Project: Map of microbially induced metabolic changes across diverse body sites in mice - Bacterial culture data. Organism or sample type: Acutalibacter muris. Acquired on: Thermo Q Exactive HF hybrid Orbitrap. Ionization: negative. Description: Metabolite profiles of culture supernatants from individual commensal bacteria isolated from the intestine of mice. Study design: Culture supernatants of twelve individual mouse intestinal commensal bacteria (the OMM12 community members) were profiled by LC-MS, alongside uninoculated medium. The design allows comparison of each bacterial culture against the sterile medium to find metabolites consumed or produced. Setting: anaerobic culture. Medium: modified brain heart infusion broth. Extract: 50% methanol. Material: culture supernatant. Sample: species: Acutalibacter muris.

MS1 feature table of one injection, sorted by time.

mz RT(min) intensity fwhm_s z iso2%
474.839 6.93 1.2e4 7 - -
442.892 6.94 9.9e4 8 1 35
376.902 6.94 6.0e4 8 - -
458.866 6.94 5.8e4 8 - -
578.866 6.94 2.9e4 8 - -
664.255 6.94 2.8e4 7 1 -
594.840 6.94 2.1e4 7 - -
512.876 6.94 1.8e4 7 - -
528.850 6.94 1.6e4 6 - -
303.971 6.94 1.5e4 11 - -
459.993 6.94 1.5e4 8 - -
332.163 6.94 1.4e4 7 - -
216.134 6.94 1.3e4 7 - -
732.242 6.94 1.3e4 7 - -
646.853 6.94 1.2e4 6 - -
662.827 6.94 1.2e4 6 - -
580.863 6.94 1.1e4 7 - -
266.061 6.95 1.2e5 6 1 -
596.267 6.95 9.8e4 7 1 -
334.048 6.95 7.6e4 5 1 -
402.035 6.95 5.2e4 6 1 -
470.022 6.95 4.2e4 5 - -
344.003 6.95 3.9e4 6 - -
526.853 6.95 3.4e4 9 - -
328.113 6.95 3.2e4 4 - -
538.009 6.95 2.3e4 5 - -
527.213 6.95 1.9e4 9 - -
287.970 6.95 1.8e4 13 - -
605.996 6.95 1.7e4 6 - -
418.009 6.95 1.7e4 5 - -
350.022 6.95 1.6e4 5 - -
214.048 6.95 1.5e4 12 - -
485.996 6.95 1.4e4 7 - -
368.032 6.95 1.3e4 10 - -
222.982 6.95 1.2e4 15 - -
274.021 6.95 1.2e4 5 - -
550.038 6.95 1.1e4 25 - -
196.946 6.96 9.9e4 18 - -
159.868 6.96 4.2e4 2 - -
416.881 6.96 4.1e4 12 - -
361.105 6.96 3.5e4 6 1 -
411.990 6.96 2.8e4 7 - -
479.977 6.96 2.6e4 5 - -
150.055 6.96 2.1e4 22 - -
254.161 6.96 1.9e4 4 - -
358.957 6.96 1.3e4 13 - -
292.985 6.96 1.3e4 17 - -
375.908 6.96 1.2e4 7 - -
547.965 6.96 1.2e4 7 - -
295.126 6.96 1.1e4 14 - -
536.881 6.97 1.0e5 11 - -
466.077 6.97 8.2e4 25 - -
588.895 6.97 6.4e4 9 1 -
348.894 6.97 4.6e4 16 - -
484.868 6.97 3.3e4 14 - -
488.059 6.97 3.0e4 23 - -
334.918 6.97 3.0e4 13 - -
280.907 6.97 2.9e4 19 - -
552.855 6.97 2.5e4 10 - -
656.882 6.97 2.2e4 10 - -
290.970 6.97 2.0e4 12 - -
405.085 6.97 1.8e4 11 - -
470.892 6.97 1.3e4 9 - -
473.072 6.97 1.2e4 5 - -
129.975 6.98 1.9e4 26 - -
249.807 6.98 1.8e4 7 - -
154.995 6.99 7.7e4 18 - -
317.950 6.99 6.6e4 15 - -
604.869 6.99 4.1e4 10 - -
259.981 6.99 3.4e4 6 - -
327.968 6.99 3.3e4 5 - -
462.876 6.99 3.2e4 16 - -
334.176 6.99 2.7e4 7 - -
318.950 6.99 2.6e4 13 - -
181.965 6.99 2.0e4 4 - -
395.955 6.99 1.6e4 5 - -
620.843 6.99 1.5e4 10 - -
556.046 6.99 1.4e4 17 - -
367.905 6.99 1.1e4 17 - -
269.110 7.00 1.2e5 22 1 -
130.957 7.00 5.2e4 34 - -
344.217 7.00 3.7e4 16 - -
337.098 7.00 3.1e4 19 - -
112.977 7.00 2.4e4 9 - -
672.856 7.00 2.1e4 10 - -
112.993 7.00 2.0e4 9 - -
299.917 7.00 2.0e4 32 - -
530.863 7.00 1.8e4 13 - -
333.924 7.00 1.6e4 15 - -
224.998 7.00 1.3e4 11 - -
157.011 7.01 9.4e4 42 - -
113.008 7.01 5.6e4 6 - -
112.975 7.01 2.3e4 5 3 -
112.993 7.01 2.2e4 9 - -
478.850 7.01 1.4e4 19 - -
79.957 7.01 1.1e4 9 - -
68.014 7.01 1.1e4 23 - -
113.007 7.02 1.1e5 2 - -
543.017 7.02 6.9e4 5 1 -
261.040 7.02 6.4e4 5 - -
329.027 7.02 6.3e4 5 - -
491.004 7.02 5.5e4 5 1 -
293.050 7.02 4.7e4 5 - -
611.004 7.02 3.3e4 5 - -
225.063 7.02 2.8e4 4 - -
397.014 7.02 2.4e4 5 - -
626.978 7.02 2.4e4 4 - -
331.024 7.02 2.3e4 4 - -
565.126 7.02 2.0e4 4 - -
465.001 7.02 1.9e4 5 - -
532.988 7.02 1.5e4 4 - -
345.001 7.02 1.5e4 4 - -
552.972 7.02 1.3e4 3 - -
412.988 7.02 1.2e4 5 - -
694.965 7.02 1.2e4 5 - -
574.965 7.02 1.2e4 3 - -
423.017 7.04 9.7e4 4 1 9
210.087 7.04 6.6e4 7 1 -
429.152 7.04 5.3e4 4 1 -
349.011 7.04 3.8e4 5 - -
558.991 7.04 3.6e4 5 - -
497.139 7.04 3.0e4 4 - -
488.187 7.04 2.3e4 5 - -
678.991 7.04 2.0e4 4 - -
263.037 7.04 2.0e4 4 - -
278.074 7.04 2.0e4 7 - -
633.114 7.04 1.7e4 3 - -
484.985 7.04 1.6e4 5 - -
556.174 7.04 1.5e4 5 - -
116.050 7.04 1.5e4 4 - -
309.024 7.04 1.4e4 4 - -
480.975 7.04 1.1e4 3 - -
416.998 7.05 2.3e4 5 - -
311.106 7.05 1.3e4 5 - -
602.052 7.05 1.2e4 16 - -
420.072 7.06 3.8e4 28 - -
249.807 7.06 2.7e4 5 - -
569.255 7.06 1.6e4 11 - -
409.309 7.06 1.2e4 23 - -
469.898 7.06 1.2e4 15 - -
394.889 7.07 1.1e5 22 - -
376.186 7.07 2.6e4 7 1 -
342.875 7.07 2.2e4 25 - -
129.962 7.07 1.5e4 35 - -
84.990 7.08 8.6e4 22 - -
112.962 7.08 6.2e4 3 - -
159.869 7.08 5.7e4 10 - -
471.280 7.08 2.1e4 5 - -
112.975 7.08 1.8e4 5 - -
112.995 7.08 1.8e4 6 - -
151.996 7.08 1.7e4 24 - -
113.007 7.09 1.1e5 9 - -
410.863 7.09 2.6e4 25 - -
534.064 7.09 2.3e4 25 - -
169.069 7.10 2.7e4 21 - -
191.931 7.10 2.3e4 39 - -
372.212 7.10 1.5e4 5 - -
551.317 7.10 1.3e4 23 - -
232.004 7.11 8.7e4 6 - -
487.978 7.11 4.5e4 6 1 -
206.001 7.11 3.7e4 5 - -
299.991 7.11 3.5e4 5 - -
435.965 7.11 3.3e4 5 - -
361.960 7.11 3.3e4 6 - -
555.966 7.11 2.7e4 5 - -
356.138 7.11 2.5e4 4 - -
397.018 7.11 1.8e4 5 - -
623.953 7.11 1.1e4 5 - -
419.991 7.12 9.3e4 5 1 -
319.075 7.12 9.2e4 4 1 10
102.948 7.12 8.2e4 16 - -
293.973 7.12 7.6e4 6 - -
401.196 7.12 6.4e4 4 1 -
367.978 7.12 4.2e4 5 1 -
113.007 7.12 2.3e4 3 - -
387.062 7.12 2.3e4 4 - -
503.952 7.12 2.1e4 6 - -
429.947 7.12 2.0e4 6 - -
571.939 7.12 1.8e4 5 - -
455.049 7.12 1.6e4 4 - -
112.980 7.12 1.6e4 5 - -
100.040 7.12 1.5e4 5 - -
260.056 7.12 1.4e4 6 - -
188.035 7.12 1.4e4 6 - -
207.998 7.12 1.3e4 5 - -
341.975 7.12 1.3e4 5 - -
331.106 7.14 1.0e5 16 - -
112.963 7.14 9.5e4 7 - -
299.113 7.14 6.5e4 3 - -
331.103 7.14 5.1e4 15 - -
192.928 7.14 3.7e4 15 - -
429.215 7.14 2.5e4 9 - -
345.119 7.14 2.0e4 3 - -
288.122 7.14 1.6e4 5 - -
497.934 7.14 1.4e4 5 - -
273.988 7.14 1.4e4 5 - -
149.042 7.14 1.3e4 5 - -
565.921 7.14 1.1e4 4 - -
248.079 7.15 1.3e4 5 - -
318.148 7.18 2.5e4 9 - -
